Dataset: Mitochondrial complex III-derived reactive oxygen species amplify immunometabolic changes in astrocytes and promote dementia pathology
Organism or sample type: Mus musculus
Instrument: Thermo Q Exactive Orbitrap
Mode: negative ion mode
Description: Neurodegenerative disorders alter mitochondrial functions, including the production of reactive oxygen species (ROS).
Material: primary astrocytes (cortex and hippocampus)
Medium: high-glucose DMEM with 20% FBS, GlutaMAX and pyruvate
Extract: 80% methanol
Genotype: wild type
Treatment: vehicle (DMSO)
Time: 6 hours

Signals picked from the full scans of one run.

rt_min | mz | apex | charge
0.42 | 155.001 | 8.6e5 | -
0.44 | 135.020 | 6.6e5 | -
0.48 | 106.041 | 2.1e6 | -
0.52 | 155.001 | 8.5e5 | -
0.57 | 112.999 | 9.9e5 | -
0.59 | 85.004 | 7.3e5 | -
0.61 | 106.041 | 1.0e7 | 1
0.61 | 132.057 | 4.2e6 | 1
0.61 | 109.041 | 4.2e6 | 1
0.61 | 107.036 | 3.7e6 | -
0.61 | 83.025 | 3.3e6 | 1
0.61 | 124.051 | 3.2e6 | 1
0.61 | 121.052 | 2.7e6 | -
0.61 | 120.057 | 2.3e6 | 1
0.61 | 148.052 | 2.3e6 | 1
0.61 | 145.052 | 2.2e6 | -
0.61 | 136.051 | 2.1e6 | 1
0.61 | 123.056 | 2.0e6 | 1
0.61 | 163.062 | 2.0e6 | -
0.61 | 150.067 | 1.9e6 | -
0.61 | 91.030 | 1.8e6 | 1
0.61 | 133.052 | 1.8e6 | 1
0.61 | 134.036 | 1.7e6 | -
0.61 | 147.067 | 1.6e6 | -
0.61 | 118.041 | 1.4e6 | 1
0.61 | 122.036 | 1.4e6 | -
0.61 | 97.041 | 1.4e6 | 1
0.61 | 171.067 | 1.4e6 | -
0.61 | 134.072 | 1.3e6 | -
0.61 | 175.062 | 1.3e6 | -
0.61 | 105.046 | 1.3e6 | 1
0.61 | 177.078 | 1.3e6 | 1
0.61 | 159.067 | 1.2e6 | -
0.61 | 130.041 | 1.2e6 | -
0.61 | 157.052 | 1.1e6 | -
0.61 | 138.067 | 1.1e6 | -
0.61 | 173.083 | 1.0e6 | -
0.61 | 162.067 | 1.0e6 | -
0.61 | 82.041 | 1.0e6 | -
0.61 | 135.067 | 9.9e5 | -
0.61 | 186.078 | 9.2e5 | -
0.61 | 146.072 | 9.0e5 | -
0.61 | 189.078 | 8.5e5 | -
0.61 | 92.025 | 8.5e5 | -
0.61 | 108.057 | 8.3e5 | -
0.61 | 202.073 | 8.3e5 | -
0.61 | 144.057 | 7.8e5 | -
0.61 | 149.047 | 7.3e5 | -
0.61 | 200.094 | 7.2e5 | -
0.61 | 95.025 | 7.2e5 | -
0.61 | 160.063 | 7.1e5 | -
0.61 | 172.063 | 7.0e5 | -
0.61 | 121.041 | 6.4e5 | -
0.61 | 225.089 | 5.7e5 | -
0.61 | 161.083 | 5.7e5 | -
0.61 | 110.036 | 5.5e5 | -
0.61 | 107.025 | 5.4e5 | -
0.61 | 198.078 | 5.2e5 | -
0.61 | 216.089 | 5.2e5 | -
0.61 | 161.046 | 5.0e5 | -
0.61 | 178.062 | 5.0e5 | -
0.61 | 190.073 | 5.0e5 | -
0.61 | 213.089 | 4.9e5 | -
0.61 | 174.078 | 4.8e5 | -
0.61 | 133.041 | 4.8e5 | -
0.61 | 187.062 | 4.6e5 | -
0.61 | 127.051 | 4.6e5 | -
0.68 | 155.002 | 7.7e5 | -
0.86 | 155.002 | 7.7e5 | -
1.08 | 155.002 | 7.3e5 | -
1.71 | 155.002 | 7.1e5 | -
1.75 | 106.041 | 5.1e5 | -
1.79 | 239.059 | 1.7e6 | 1
1.79 | 165.041 | 1.6e6 | 1
1.79 | 313.078 | 1.1e6 | -
1.79 | 840.575 | 7.6e5 | 1
1.79 | 866.590 | 7.3e5 | 1
1.81 | 818.591 | 7.4e5 | 1
1.81 | 790.560 | 6.5e5 | 1
1.87 | 265.147 | 7.0e5 | 1
1.91 | 395.243 | 2.8e6 | 1
1.91 | 327.232 | 1.1e6 | 1
1.91 | 329.248 | 4.7e5 | 1
1.91 | 431.220 | 4.6e5 | 1
1.93 | 283.264 | 5.2e6 | 1
1.93 | 303.232 | 2.8e6 | 1
1.95 | 281.248 | 2.9e6 | 1
1.97 | 279.232 | 8.4e5 | 1
1.99 | 255.233 | 7.8e6 | 1
2.02 | 253.217 | 1.1e6 | 1
2.04 | 239.129 | 7.4e5 | 1
2.06 | 227.201 | 9.6e5 | 1
2.16 | 199.170 | 1.4e6 | 1
2.16 | 582.377 | 5.0e5 | 1
2.24 | 554.345 | 9.8e5 | 1
2.33 | 171.139 | 5.5e5 | 1
2.41 | 157.123 | 1.2e6 | 1
2.46 | 155.002 | 6.1e5 | -
2.66 | 187.007 | 1.9e6 | 1
2.66 | 143.107 | 6.7e5 | 1
